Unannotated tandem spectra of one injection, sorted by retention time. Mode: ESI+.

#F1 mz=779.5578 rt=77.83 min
strong (>30%): 749.5473 779.5559
medium (5-30%): 80.9484 90.9772 146.9820 158.9642 216.9236 226.9519 271.0943 705.5237 719.5370 733.5185 748.5403 750.5499
weak (<5%): 82.9454 86.0969 218.9203 257.0784 536.7249 595.4724 718.5248 720.5399

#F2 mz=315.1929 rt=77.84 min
strong (>30%): 254.2118 254.2481 269.2669
medium (5-30%): 84.0812 240.2315 255.2155 270.2431
weak (<5%): 62.9825 102.9487 144.9952 163.0058 215.0893 255.1561 255.2520 268.2643 270.2703

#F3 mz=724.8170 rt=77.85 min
strong (>30%): 90.9772 454.7234 456.7022 468.7390 482.7545 484.7328 502.7438 504.7813 519.7628 522.7340 544.7925 549.8134 562.6923 576.7065 590.7245 592.7028
medium (5-30%): 440.7061 505.7473 548.6796 560.6703 578.6875 622.7106

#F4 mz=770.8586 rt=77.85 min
strong (>30%): 226.9515 468.7385 482.7541 496.7698 498.7487 516.7598
medium (5-30%): 90.9771 158.9642 216.9231 440.7069 454.7234 470.7175 472.6963 481.7590 484.7339 512.7624 528.7598 530.7762 558.8066 564.7797 572.8221 578.7965

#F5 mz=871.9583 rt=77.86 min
strong (>30%): 495.8895
medium (5-30%): 80.9484 90.9771 158.9642 216.9232 226.9515 355.8942 369.9081 405.8232 409.8170 423.8318 437.8461 439.8257 469.8363 481.8743 482.8733 483.8521 493.8916 494.8923 496.8905
weak (<5%): 218.9203 453.8442

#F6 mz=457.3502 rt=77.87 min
strong (>30%): 457.3507
weak (<5%): 59.0500 80.9485 90.9772 107.9675 129.0526 203.8816 208.8842 220.8840 247.9071 268.2630 275.9399 294.9566 308.9380 308.9717 357.1529 392.7600

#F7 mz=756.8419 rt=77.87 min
strong (>30%): 80.9484 90.9772 158.9644 216.9232 226.9517 688.4863
medium (5-30%): 62.9825 82.9456 184.0738 218.9207 339.1568 427.2138 454.7249 456.6998 480.7602 482.7522 484.7358 549.8129 556.7175 562.6906 576.7089 590.7033

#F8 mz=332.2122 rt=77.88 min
strong (>30%): 270.2699 332.2123
medium (5-30%): 269.2669
weak (<5%): 268.2637 271.2730

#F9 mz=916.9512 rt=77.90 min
strong (>30%): 90.9772 226.9517 381.8705 395.8869 409.9023
medium (5-30%): 80.9483 158.9641 216.9226 319.8329 333.8504 337.8449 351.8598 377.8775 427.9117 442.7728 454.8056 456.7885 468.8197 470.8047 484.8191 498.8343 512.8531

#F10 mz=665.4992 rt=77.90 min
strong (>30%): 90.9771 148.0134 540.4752 558.4860
medium (5-30%): 80.9483 130.0031 158.9642 198.9568 216.9229 226.9515 516.6549 518.6250 530.6725 532.6390 536.6441 541.4800 548.6765 549.6789 552.6430 559.4894 562.6909 580.6692

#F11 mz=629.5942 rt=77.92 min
strong (>30%): 240.2322 268.2635
medium (5-30%): 80.9485 90.9772 158.9641 216.9224 226.9516 269.2662 301.2851 329.3160
weak (<5%): 59.0499 82.9456 230.9388 241.2358 301.1411 302.2892 330.3203 546.6832 561.2898

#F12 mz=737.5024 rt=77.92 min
strong (>30%): 737.5034
medium (5-30%): 90.9771 158.9643 226.9516
weak (<5%): 62.9823 80.9485 82.9455 120.9668 164.0084 198.9579 200.9526 216.9223 218.9198 240.9682 339.1604 494.7410 496.7280 574.7107 575.7083 593.8843 595.4724 596.4727

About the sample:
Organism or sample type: Bathymodiolus gladius
Acquired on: Q Exactive
Preparation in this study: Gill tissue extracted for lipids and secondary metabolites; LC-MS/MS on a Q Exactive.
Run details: material: gill tissue
Title: Bathymodiolus comp
